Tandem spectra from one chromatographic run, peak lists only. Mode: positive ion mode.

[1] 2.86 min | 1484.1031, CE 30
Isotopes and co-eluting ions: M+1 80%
strong (>30%): 184.0733
medium (5-30%): 760.5834
weak (<5%): 125.0001

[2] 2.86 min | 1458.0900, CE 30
strong (>30%): 184.0732
medium (5-30%): 124.9997

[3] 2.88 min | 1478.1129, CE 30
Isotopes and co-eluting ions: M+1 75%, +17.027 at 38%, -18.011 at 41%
strong (>30%): 184.0733
medium (5-30%): 760.5852
weak (<5%): 125.0001

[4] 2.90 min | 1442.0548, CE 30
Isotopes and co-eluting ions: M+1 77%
strong (>30%): 184.0742 361.2737 577.5148 800.5015 1117.2157
medium (5-30%): 125.0750 189.0478

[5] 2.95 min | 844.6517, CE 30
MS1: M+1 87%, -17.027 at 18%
strong (>30%): 184.0733
medium (5-30%): 103.2861 110.7047 111.4199 163.3083 380.7929
weak (<5%): 118.9799

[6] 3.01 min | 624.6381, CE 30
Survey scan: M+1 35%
strong (>30%): 88.1127
medium (5-30%): 86.8711 111.1044 551.5627

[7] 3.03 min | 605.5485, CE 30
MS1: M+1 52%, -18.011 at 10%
strong (>30%): 71.0864 95.0860 109.1016 605.5480
medium (5-30%): 57.0707 59.0059 85.1015 88.0529 143.9559 156.8644 453.5030

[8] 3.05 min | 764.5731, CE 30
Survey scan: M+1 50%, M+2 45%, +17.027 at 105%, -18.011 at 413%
strong (>30%): 102.1283
medium (5-30%): 184.0734

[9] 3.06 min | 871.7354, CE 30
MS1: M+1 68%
strong (>30%): 184.0732
weak (<5%): 86.0970

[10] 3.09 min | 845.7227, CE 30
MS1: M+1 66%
strong (>30%): 184.0733

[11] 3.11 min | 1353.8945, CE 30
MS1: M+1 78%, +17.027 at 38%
strong (>30%): 264.2686
medium (5-30%): 126.0549 138.0548 184.0729 186.0765 204.0866 252.2680 278.2847 282.2790 358.1152 425.3115 628.6308 646.6498 715.6265

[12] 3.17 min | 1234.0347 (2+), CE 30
strong (>30%): 184.0733 654.6145 778.6056
medium (5-30%): 655.6204 779.6105 837.6713 838.6901 1965.8716
weak (<5%): 185.0761 393.8746 614.6232 638.6021 1034.0424

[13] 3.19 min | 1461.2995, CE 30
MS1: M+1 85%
strong (>30%): 184.0734
medium (5-30%): 666.3865 869.5410 1102.8540 1210.7462

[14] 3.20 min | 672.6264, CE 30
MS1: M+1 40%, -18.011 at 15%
strong (>30%): 262.2532 264.2685
medium (5-30%): 56.0505 107.9637 280.2635 282.2785

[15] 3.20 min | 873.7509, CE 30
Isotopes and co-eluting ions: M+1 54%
strong (>30%): 184.0735
medium (5-30%): 86.0974

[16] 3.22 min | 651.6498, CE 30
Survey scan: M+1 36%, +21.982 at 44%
strong (>30%): 59.0614 264.2699 265.2723 266.2756
medium (5-30%): 253.2712 267.2792 633.6257

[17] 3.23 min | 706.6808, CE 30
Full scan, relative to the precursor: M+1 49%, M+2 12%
strong (>30%): 59.0614

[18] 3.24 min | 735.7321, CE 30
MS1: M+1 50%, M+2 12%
strong (>30%): 88.1128
medium (5-30%): 184.0731

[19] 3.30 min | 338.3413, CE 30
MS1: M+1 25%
strong (>30%): 57.0707 83.0861 97.1017 338.3409
medium (5-30%): 58.9547 69.9112 102.9174

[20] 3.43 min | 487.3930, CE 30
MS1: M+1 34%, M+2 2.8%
strong (>30%): 88.1128 102.1284
medium (5-30%): 441.8338 452.3241

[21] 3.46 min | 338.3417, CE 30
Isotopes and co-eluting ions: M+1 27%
strong (>30%): 57.0708 69.0707 81.0709 83.0863 97.1018 111.1172 256.2630 332.4104 338.3407
medium (5-30%): 71.0861 157.1273 234.0188 280.9393

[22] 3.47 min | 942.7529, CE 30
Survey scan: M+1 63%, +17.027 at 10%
strong (>30%): 67.0548 93.0710 184.0735 219.0739 318.0837 321.8574 500.5803 572.5986

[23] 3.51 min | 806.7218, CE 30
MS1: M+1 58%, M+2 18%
strong (>30%): 67.0552 71.0864 81.0704 83.0863 85.1018 95.0862 97.1016 109.1022 123.1171 184.0735 507.4415 509.4562 535.4727 561.4886

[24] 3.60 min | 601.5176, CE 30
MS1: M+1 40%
strong (>30%): 55.0551 67.0550 81.0703 83.0861 95.0862 109.1016 121.1022 252.9946 345.4152 510.9949 601.5151
medium (5-30%): 232.2836 308.1873 501.2944

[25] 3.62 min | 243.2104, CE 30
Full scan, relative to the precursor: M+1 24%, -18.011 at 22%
strong (>30%): 243.2113
medium (5-30%): 81.0707 95.0860 135.1167 160.0460 161.1323 178.0556 182.8072 228.2816

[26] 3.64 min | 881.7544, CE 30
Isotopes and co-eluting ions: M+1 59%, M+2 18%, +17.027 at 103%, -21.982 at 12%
strong (>30%): 71.0863 81.0705 95.0860 201.8179 390.7372 578.5211 579.5269 580.5360 581.5397 582.5495 607.5502 608.5607 881.7508
medium (5-30%): 363.9818

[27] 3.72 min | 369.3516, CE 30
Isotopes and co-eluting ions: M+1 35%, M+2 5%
strong (>30%): 95.0860 109.1017 135.1167 147.1169 149.1321 161.1325 369.3500
medium (5-30%): 69.0707 81.0708 83.0860 93.0706 175.1488 176.9970 215.1791

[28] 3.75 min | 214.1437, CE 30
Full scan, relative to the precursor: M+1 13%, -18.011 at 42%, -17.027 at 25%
strong (>30%): 110.0968 156.1021 168.1383 214.1431
medium (5-30%): 183.2271

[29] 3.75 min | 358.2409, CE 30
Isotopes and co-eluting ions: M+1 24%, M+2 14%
strong (>30%): 54.8488 59.0933 77.4596 91.5519 119.7660 150.6475 194.0155 210.5272 246.3917 264.2899 300.9851

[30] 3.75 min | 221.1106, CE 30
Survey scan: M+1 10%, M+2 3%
strong (>30%): 221.1108
medium (5-30%): 52.8284 56.1853 76.1670 91.5554 116.7589 129.7222 158.2203 167.9488 192.0776 192.6538

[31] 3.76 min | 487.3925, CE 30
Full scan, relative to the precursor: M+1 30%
strong (>30%): 88.1128 102.1283
medium (5-30%): 62.0399 78.0460

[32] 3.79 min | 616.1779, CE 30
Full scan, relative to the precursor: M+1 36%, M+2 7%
strong (>30%): 89.0606 91.5546 106.9487 175.2829 197.7827

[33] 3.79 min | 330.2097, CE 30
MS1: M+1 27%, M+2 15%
strong (>30%): 54.6791 57.4208 66.6257 81.8054 91.5554 91.5905 242.0676

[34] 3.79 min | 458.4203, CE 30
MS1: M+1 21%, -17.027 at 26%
strong (>30%): 88.1129
medium (5-30%): 59.0614 102.1284 243.8435

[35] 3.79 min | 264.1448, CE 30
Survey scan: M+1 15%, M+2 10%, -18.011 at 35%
strong (>30%): 57.0706 95.8690 116.0531 144.8212 172.1156 251.7545

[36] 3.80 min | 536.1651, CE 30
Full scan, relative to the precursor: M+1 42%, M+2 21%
strong (>30%): 101.0589 123.0901 167.0556 233.0447 299.0615

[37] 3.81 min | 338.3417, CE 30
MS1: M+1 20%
strong (>30%): 69.0708 83.0861 97.1016 111.1173 321.3134 338.3408
medium (5-30%): 57.0708 58.9607 87.9018 101.0603 135.1174 164.9756 256.8240

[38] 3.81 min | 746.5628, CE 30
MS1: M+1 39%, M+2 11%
strong (>30%): 59.0700 60.9100 89.0604 184.0748 194.0771 213.2558 226.7393 259.9950 276.0555

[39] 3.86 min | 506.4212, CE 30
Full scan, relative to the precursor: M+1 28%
strong (>30%): 88.1128
medium (5-30%): 55.0898 67.8322 89.0604 91.5507 91.5570 93.0500 95.1519 283.4066 447.5637

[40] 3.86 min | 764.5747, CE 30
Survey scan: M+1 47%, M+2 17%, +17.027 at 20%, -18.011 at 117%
strong (>30%): 102.1284
medium (5-30%): 74.8867 320.8770 414.6765 687.4091 738.5026

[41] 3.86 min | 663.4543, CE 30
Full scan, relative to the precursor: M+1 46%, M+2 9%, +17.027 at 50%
strong (>30%): 171.2086 211.9020 495.2650 632.0868

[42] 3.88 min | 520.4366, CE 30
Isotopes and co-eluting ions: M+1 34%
strong (>30%): 91.5551 102.1282
medium (5-30%): 50.1044 51.7829 53.6515 58.3739 60.2920 62.6330 74.5417 130.1592 148.4769 312.5802 375.8261

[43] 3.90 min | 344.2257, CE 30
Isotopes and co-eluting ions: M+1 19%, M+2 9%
strong (>30%): 284.2948
weak (<5%): 241.2344 284.3266

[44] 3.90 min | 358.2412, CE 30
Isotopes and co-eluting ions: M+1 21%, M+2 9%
strong (>30%): 52.1617 53.6728 62.9657 64.0054 90.4403 91.5531 92.7672 102.1276 103.2989 106.2800 254.6964

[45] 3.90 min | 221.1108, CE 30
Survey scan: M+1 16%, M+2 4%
strong (>30%): 221.1105
medium (5-30%): 71.0371 84.9021 90.9899 190.9755

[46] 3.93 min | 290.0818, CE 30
strong (>30%): 205.9878
medium (5-30%): 88.3948 157.7757 194.8918 246.0190

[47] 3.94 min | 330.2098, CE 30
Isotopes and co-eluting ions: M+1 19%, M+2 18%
strong (>30%): 56.8747 59.2105 62.3742 68.9077 75.3769 80.6432 88.3286 91.5502 91.5550 96.6935 97.8704 99.5955 204.9274

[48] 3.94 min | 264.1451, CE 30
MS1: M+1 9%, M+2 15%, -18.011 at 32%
strong (>30%): 113.1278 116.0532 172.1158 183.9957 222.0977

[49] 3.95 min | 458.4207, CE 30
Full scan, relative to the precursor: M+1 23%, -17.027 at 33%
strong (>30%): 59.0613 88.1127 108.0571
medium (5-30%): 187.8430

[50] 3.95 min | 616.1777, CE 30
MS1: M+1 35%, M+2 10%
strong (>30%): 91.5517 590.6810 594.0745
medium (5-30%): 64.7208 65.5439 69.4823 71.4395 78.5153 79.1170 102.0502 112.7628 140.6091 177.4724 270.4748

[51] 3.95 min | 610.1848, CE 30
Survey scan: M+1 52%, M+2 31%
strong (>30%): 60.0791 91.0582 118.9492 164.0565 337.0964 355.0692 484.0610

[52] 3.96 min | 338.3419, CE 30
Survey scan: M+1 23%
strong (>30%): 57.0707 71.0863 81.0707 83.0863 95.0862 97.1018 256.2639 338.3401
medium (5-30%): 69.0711 121.1016 135.1168 167.0230 205.2451 215.0372

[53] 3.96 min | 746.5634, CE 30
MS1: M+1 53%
strong (>30%): 89.0603 133.0858 255.9801 331.1245 402.6882 426.1704 459.7884

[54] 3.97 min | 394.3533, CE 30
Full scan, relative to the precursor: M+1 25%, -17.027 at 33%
strong (>30%): 50.9068 71.0865 89.0605 92.0174 133.0861 135.0812 146.8158 195.1235 203.9382 209.1180 214.0927

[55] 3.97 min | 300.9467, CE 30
strong (>30%): 50.0841 52.8308 54.8227 56.5928 65.6047 66.4323 70.6532 86.1615 89.4352 119.0505 121.6244 136.9403

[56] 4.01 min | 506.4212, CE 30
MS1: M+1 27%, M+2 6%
strong (>30%): 88.1129
medium (5-30%): 53.6355 85.7730 91.5524 97.6601 136.6480 221.8458 251.3279 320.8829

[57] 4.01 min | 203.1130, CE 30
strong (>30%): 57.9029 70.0746 100.9649 119.0190 167.2060

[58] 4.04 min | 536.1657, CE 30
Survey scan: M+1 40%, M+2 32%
strong (>30%): 52.6026 60.3441 81.8410 89.8304 91.5503 108.6871 121.0981 142.5621 215.5053 228.0642 299.0628
medium (5-30%): 59.4337

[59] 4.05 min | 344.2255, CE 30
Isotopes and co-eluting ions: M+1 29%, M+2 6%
strong (>30%): 284.2948
medium (5-30%): 241.2360

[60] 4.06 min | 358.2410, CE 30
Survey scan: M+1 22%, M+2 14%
strong (>30%): 54.0258 58.0706 92.9851 100.0105 109.8653 154.1566 190.7996 275.0493

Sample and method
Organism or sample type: Homo sapiens
MS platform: Thermo Q Exactive Orbitrap
Extract: methanol
Material: whole blood
Clinical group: MSUD after liver transplant
Method: reversed-phase C18, positive mode
Sample: disease state: MSUD with transplant; sample source: Whole blood
Project: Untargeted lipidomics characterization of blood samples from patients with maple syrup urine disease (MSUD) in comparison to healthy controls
